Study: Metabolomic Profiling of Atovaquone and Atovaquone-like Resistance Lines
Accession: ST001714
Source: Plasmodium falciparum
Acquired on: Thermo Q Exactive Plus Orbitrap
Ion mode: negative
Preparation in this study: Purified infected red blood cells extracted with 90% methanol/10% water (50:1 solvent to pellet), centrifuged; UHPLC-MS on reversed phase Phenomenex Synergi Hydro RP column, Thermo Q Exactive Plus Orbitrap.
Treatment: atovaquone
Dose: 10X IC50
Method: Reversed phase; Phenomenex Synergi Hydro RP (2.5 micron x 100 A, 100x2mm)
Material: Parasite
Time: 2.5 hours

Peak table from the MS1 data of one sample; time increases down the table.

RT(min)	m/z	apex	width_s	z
5.12	231.099	3.0e5	13	1
5.15	185.057	4.5e5	13	1
5.15	225.049	2.8e5	13	1
5.15	169.048	2.5e5	116	-
5.16	207.968	4.5e5	140	-
5.16	181.010	1.4e5	88	-
5.27	331.046	1.1e5	11	1
5.27	337.063	9.9e4	13	-
5.29	255.060	5.1e5	13	1
5.29	128.035	1.9e5	18	1
5.29	203.973	1.3e5	118	-
5.33	260.089	4.9e5	15	1
5.33	198.041	1.7e5	9	1
5.46	127.001	3.0e5	78	-
5.46	381.009	1.3e5	67	1
5.51	223.020	6.4e5	113	-
5.51	245.034	9.6e4	115	-
5.52	299.006	6.1e5	75	1
5.52	305.023	1.9e5	67	-
5.61	251.071	1.6e5	12	1
5.62	312.081	1.6e5	14	1
5.65	148.061	2.4e5	206	-
5.69	438.236	1.5e5	34	-
5.70	273.092	1.1e5	12	-
5.74	505.161	2.9e5	17	1
5.74	294.071	1.5e5	12	1
5.79	280.020	2.2e5	9	-
5.79	259.042	1.3e5	9	1
5.82	323.015	3.7e5	9	1
5.85	428.073	9.6e4	6	-
5.86	404.064	1.1e5	11	-
5.86	262.048	1.1e5	9	-
5.87	328.078	2.3e5	11	1
5.88	260.059	4.7e5	9	1
5.88	322.061	4.2e5	11	1
5.88	351.133	3.9e5	7	1
5.88	147.045	2.5e5	9	1
5.88	329.151	1.4e5	6	1
5.88	232.059	1.4e5	10	1
5.88	129.092	1.1e5	207	-
